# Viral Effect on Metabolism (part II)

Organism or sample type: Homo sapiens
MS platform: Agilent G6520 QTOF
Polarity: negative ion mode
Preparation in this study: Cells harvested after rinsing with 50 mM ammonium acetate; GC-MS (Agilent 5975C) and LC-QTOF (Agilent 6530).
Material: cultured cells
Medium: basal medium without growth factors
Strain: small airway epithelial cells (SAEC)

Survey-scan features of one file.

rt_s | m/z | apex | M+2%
1004 | 337.235 | 1.1e3 | -
1005 | 118.952 | 2.2e3 | -
1005 | 216.926 | 1.7e3 | -
1005 | 181.007 | 1.5e3 | -
1006 | 134.926 | 1.7e3 | -
1007 | 234.913 | 1.6e3 | -
1007 | 196.928 | 1.0e3 | -
1007 | 253.217 | 9.8e2 | -
1008 | 133.001 | 1.3e3 | -
1009 | 181.011 | 1.9e3 | -
1009 | 307.076 | 1.6e3 | -
1009 | 365.238 | 1.2e3 | -
1009 | 253.073 | 1.0e3 | -
1010 | 317.057 | 3.2e3 | -
1010 | 671.080 | 2.3e3 | -
1010 | 655.109 | 1.4e3 | -
1011 | 272.087 | 1.4e3 | -
1011 | 344.030 | 1.2e3 | -
1012 | 339.038 | 1.1e3 | -
1013 | 227.203 | 1.3e3 | -
1013 | 237.090 | 1.3e3 | -
1014 | 249.018 | 3.2e3 | -
1014 | 263.039 | 1.2e3 | -
1015 | 459.310 | 2.2e3 | -
1016 | 583.348 | 1.3e3 | -
1016 | 275.103 | 1.2e3 | -
1021 | 435.285 | 2.6e3 | -
1021 | 253.069 | 1.0e3 | -
1022 | 249.020 | 2.9e3 | -
1022 | 477.332 | 1.0e3 | -
1023 | 132.998 | 1.5e3 | -
1024 | 285.045 | 2.1e3 | -
1024 | 477.326 | 1.1e3 | -
1025 | 364.239 | 1.7e3 | -
1025 | 156.949 | 1.6e3 | -
1025 | 347.212 | 1.1e3 | -
1025 | 292.889 | 1.1e3 | -
1026 | 463.282 | 1.5e3 | -
1026 | 384.032 | 1.2e3 | -
1026 | 474.280 | 1.0e3 | -
